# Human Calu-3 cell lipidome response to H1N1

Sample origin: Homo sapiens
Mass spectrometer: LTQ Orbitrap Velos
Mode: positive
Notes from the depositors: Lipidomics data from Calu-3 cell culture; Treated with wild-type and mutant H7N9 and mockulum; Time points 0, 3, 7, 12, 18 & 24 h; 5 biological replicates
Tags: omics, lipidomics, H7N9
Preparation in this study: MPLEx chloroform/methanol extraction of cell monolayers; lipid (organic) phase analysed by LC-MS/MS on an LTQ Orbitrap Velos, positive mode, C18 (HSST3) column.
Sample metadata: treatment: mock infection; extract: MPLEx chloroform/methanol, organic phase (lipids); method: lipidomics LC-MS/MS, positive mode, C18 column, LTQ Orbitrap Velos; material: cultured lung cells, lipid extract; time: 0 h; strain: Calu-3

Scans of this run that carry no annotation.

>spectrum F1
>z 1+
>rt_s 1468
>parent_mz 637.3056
# mass/charge	height
637.304	10
581.243	100
525.180	40
469.118	5
393.086	17
337.024	7
185.077	6
184.073	35

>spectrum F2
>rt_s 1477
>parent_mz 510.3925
# mass/charge	height
510.397	100
493.392	33
492.363	18
452.119	9
451.287	7
449.339	6
433.192	17
240.134	7
184.026	6
104.068	29

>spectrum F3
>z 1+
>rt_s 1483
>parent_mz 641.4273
# mass/charge	height
632.406	24
623.272	31
605.410	70
597.189	31
585.199	100
581.306	18
521.307	66
517.425	41
511.304	24
459.402	20

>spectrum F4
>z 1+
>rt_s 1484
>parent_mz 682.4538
# mass/charge	height
672.802	96
664.436	74
626.424	39
624.397	88
623.318	100
622.164	57
600.603	45
564.359	38
542.192	41
375.169	41

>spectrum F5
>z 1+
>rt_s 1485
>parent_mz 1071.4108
# mass/charge	height
1071.416	15
1053.565	9
1015.383	97
1014.757	31
983.273	16
959.341	52
567.133	100
511.195	91
479.061	18
433.122	28

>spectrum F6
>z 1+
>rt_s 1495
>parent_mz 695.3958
# mass/charge	height
695.396	8
637.341	100
619.420	3
581.279	34
525.216	4
508.102	3
506.354	4
353.188	17
185.076	4
184.073	18

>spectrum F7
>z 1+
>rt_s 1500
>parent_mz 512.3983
# mass/charge	height
512.398	9
451.251	7
186.078	9
185.077	12
184.073	30
167.979	5
125.000	11
106.111	4
105.110	34
104.107	100

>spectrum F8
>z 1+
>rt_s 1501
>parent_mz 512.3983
# mass/charge	height
503.538	8
495.419	31
494.259	34
454.172	10
452.244	6
451.350	100
450.201	10
427.268	15
327.232	8
105.105	16

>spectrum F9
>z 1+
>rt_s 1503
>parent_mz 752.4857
# mass/charge	height
735.585	7
734.592	6
709.516	7
708.516	20
693.518	7
535.483	5
534.255	28
496.309	7
315.992	6
183.993	100

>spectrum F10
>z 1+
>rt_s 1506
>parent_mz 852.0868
# mass/charge	height
835.095	100
834.466	42
794.694	15
793.774	37
792.437	50
765.542	24
754.702	15
753.599	15
749.351	11
667.542	22

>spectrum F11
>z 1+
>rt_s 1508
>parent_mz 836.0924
# mass/charge	height
819.014	87
817.682	8
777.604	9
776.586	32
749.528	20
748.513	100
747.555	21
738.768	10
618.202	12
400.031	7

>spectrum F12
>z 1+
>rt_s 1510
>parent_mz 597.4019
# mass/charge	height
581.526	25
579.400	100
567.152	31
561.770	26
540.924	40
539.201	66
537.492	43
512.297	53
495.366	39
339.302	32
